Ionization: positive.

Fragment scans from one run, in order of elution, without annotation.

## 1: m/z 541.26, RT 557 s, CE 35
M/Z | height
275.10 | 312
293.17 | 644
361.43 | 102
461.21 | 100
467.92 | 120
479.07 | 144
487.21 | 97
491.72 | 389
496.94 | 101
497.99 | 157
505.22 | 206
510.14 | 156
522.95 | 999
525.76 | 98

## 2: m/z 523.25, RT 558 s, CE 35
M/Z | height
173.14 | 35
215.13 | 33
219.19 | 31
257.15 | 93
275.26 | 999
383.31 | 35
443.12 | 58
460.99 | 123
487.17 | 90
505.14 | 269

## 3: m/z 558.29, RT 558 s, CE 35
M/Z | height
275.05 | 352
471.47 | 606
472.08 | 202
477.08 | 279
503.39 | 121
504.72 | 256
522.89 | 803
533.40 | 122
537.41 | 347
540.28 | 999
540.98 | 761
541.69 | 168
546.64 | 115
552.91 | 311

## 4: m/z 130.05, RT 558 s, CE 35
M/Z | height
83.96 | 999

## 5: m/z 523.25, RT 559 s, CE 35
M/Z | height
199.16 | 31
201.21 | 37
215.27 | 32
257.30 | 84
259.20 | 41
275.24 | 999
383.26 | 56
443.20 | 54
461.07 | 123
479.36 | 30
487.21 | 110
504.59 | 63
505.25 | 222

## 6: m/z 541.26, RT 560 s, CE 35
M/Z | height
275.12 | 677
293.38 | 780
379.22 | 282
396.31 | 197
420.49 | 181
451.37 | 351
460.32 | 245
481.24 | 185
491.78 | 380
497.40 | 336
505.02 | 328
522.53 | 311
523.28 | 999
525.64 | 261

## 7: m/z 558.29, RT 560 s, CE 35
M/Z | height
462.61 | 131
467.71 | 146
470.97 | 327
472.00 | 773
477.11 | 166
503.63 | 142
513.73 | 141
523.16 | 333
528.21 | 123
537.72 | 283
539.64 | 243
540.87 | 999
549.64 | 113
551.91 | 126

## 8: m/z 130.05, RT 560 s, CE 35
M/Z | height
83.93 | 999

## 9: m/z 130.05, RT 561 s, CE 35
M/Z | height
83.98 | 999

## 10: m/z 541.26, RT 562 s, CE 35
M/Z | height
275.31 | 350
293.09 | 436
320.67 | 173
379.23 | 266
419.52 | 230
451.20 | 478
454.15 | 202
460.38 | 230
491.80 | 474
497.01 | 147
509.54 | 316
523.10 | 999
524.21 | 165
525.97 | 205

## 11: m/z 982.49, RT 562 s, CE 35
M/Z | height
623.73 | 38
641.42 | 311
673.44 | 298
770.34 | 736
788.29 | 57
802.23 | 189
803.26 | 136
820.38 | 530
835.37 | 267
853.42 | 153
901.17 | 43
932.32 | 999
950.34 | 134
964.34 | 429

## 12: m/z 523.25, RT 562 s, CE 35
M/Z | height
215.20 | 49
257.19 | 138
259.21 | 49
275.21 | 999
383.23 | 65
433.38 | 60
443.21 | 47
461.27 | 205
479.18 | 69
487.13 | 158
504.68 | 188
505.44 | 286
506.36 | 106
513.97 | 65
